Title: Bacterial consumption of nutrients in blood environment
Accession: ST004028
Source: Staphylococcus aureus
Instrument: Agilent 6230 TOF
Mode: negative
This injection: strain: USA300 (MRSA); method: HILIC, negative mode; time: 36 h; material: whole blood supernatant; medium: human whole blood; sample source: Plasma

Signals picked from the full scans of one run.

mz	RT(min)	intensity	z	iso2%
330.809	1.41	3.9e5	1	70
230.835	1.41	3.6e5	-	-
328.812	1.41	3.2e5	-	-
176.825	1.41	2.8e5	-	-
292.834	1.41	1.6e5	-	-
294.831	1.41	1.4e5	-	-
390.812	1.41	1.3e5	-	-
392.809	1.41	1.2e5	-	-
236.827	1.41	1.2e5	-	-
334.804	1.41	1.1e5	-	-
296.829	1.41	9.2e4	-	-
394.808	1.41	7.8e4	-	-
368.696	1.41	5.6e4	-	-
175.828	1.41	5.1e4	-	-
452.812	1.41	5.1e4	-	-
550.790	1.41	3.7e4	-	-
390.898	1.43	2.2e5	-	-
400.862	1.43	5.3e4	-	-
398.864	1.43	4.8e4	-	-
453.028	1.43	4.0e4	-	-
526.833	1.43	4.0e4	-	-
402.858	1.43	3.6e4	-	-
132.946	1.45	2.2e6	-	-
96.969	1.45	1.8e6	-	-
134.943	1.45	7.6e5	-	-
78.958	1.45	2.3e5	-	-
355.053	1.45	8.2e4	1	-
314.904	1.45	7.5e4	-	-
341.037	1.45	7.1e4	1	-
630.816	1.45	5.9e4	-	-
298.023	1.45	5.5e4	-	-
396.001	1.45	5.4e4	1	-
252.904	1.45	4.1e4	-	-
439.012	1.45	3.4e4	-	-
210.912	1.46	2.5e5	-	-
210.958	1.46	2.4e5	-	-
277.031	1.46	6.4e4	-	-
154.927	1.46	6.0e4	-	-
310.998	1.46	4.2e4	-	-
328.990	1.46	3.5e4	-	-
254.069	1.48	7.9e5	1	-
112.936	1.48	3.5e5	-	-
167.020	1.48	3.5e5	-	-
422.097	1.48	1.3e5	-	-
202.997	1.48	1.3e5	-	-
204.995	1.48	6.2e4	-	-
482.934	1.48	4.3e4	-	-
114.933	1.48	3.4e4	-	-
263.993	1.50	2.9e6	1	7
166.017	1.50	1.6e6	-	-
352.046	1.50	8.9e5	1	-
222.967	1.50	3.3e5	-	-
334.045	1.50	3.0e5	-	-
278.010	1.50	2.9e5	-	-
335.047	1.50	2.7e5	1	-
580.909	1.50	1.9e5	1	5
124.989	1.50	1.9e5	-	-
180.032	1.50	1.5e5	-	-
168.016	1.50	1.0e5	-	-
249.977	1.50	5.4e4	-	-
94.980	1.50	5.2e4	-	-
361.972	1.50	5.0e4	-	-
433.024	1.51	1.6e5	1	-
250.971	1.51	1.1e5	-	-
678.886	1.51	8.3e4	1	-
152.995	1.51	6.3e4	-	-
229.045	1.51	4.1e4	-	-
273.036	1.51	3.9e4	-	-
362.974	1.53	8.4e5	1	3
460.951	1.53	4.1e5	1	3
215.032	1.55	5.4e4	-	-
142.974	1.56	2.4e5	-	-
488.876	1.56	9.3e4	-	-
200.980	1.56	3.7e4	-	-
194.945	1.58	3.7e6	1	2
390.899	1.58	7.0e5	-	-
318.883	1.58	1.4e5	1	7
292.922	1.60	6.6e6	1	3
512.822	1.60	2.9e5	1	24
610.798	1.60	2.6e5	1	9
510.858	1.60	1.5e5	-	-
176.935	1.60	1.2e5	-	-
416.860	1.60	6.6e4	1	9
308.019	1.61	1.0e5	-	-
336.889	1.61	7.1e4	-	-
210.042	1.61	4.7e4	-	-
256.920	1.61	4.2e4	-	-
649.152	1.63	7.7e4	1	-
238.918	1.63	6.1e4	-	-
769.109	1.63	4.3e4	1	-
1017.973	1.63	4.2e4	-	-
867.086	1.63	3.5e4	-	-
187.004	1.65	4.0e4	-	-
442.086	1.65	3.7e4	-	-
144.921	1.66	4.0e4	1	-
551.174	1.70	3.5e5	1	7
294.004	1.71	3.7e5	-	-
199.036	1.71	3.6e5	1	36
205.034	1.71	3.0e5	1	-
196.027	1.71	2.5e5	-	-
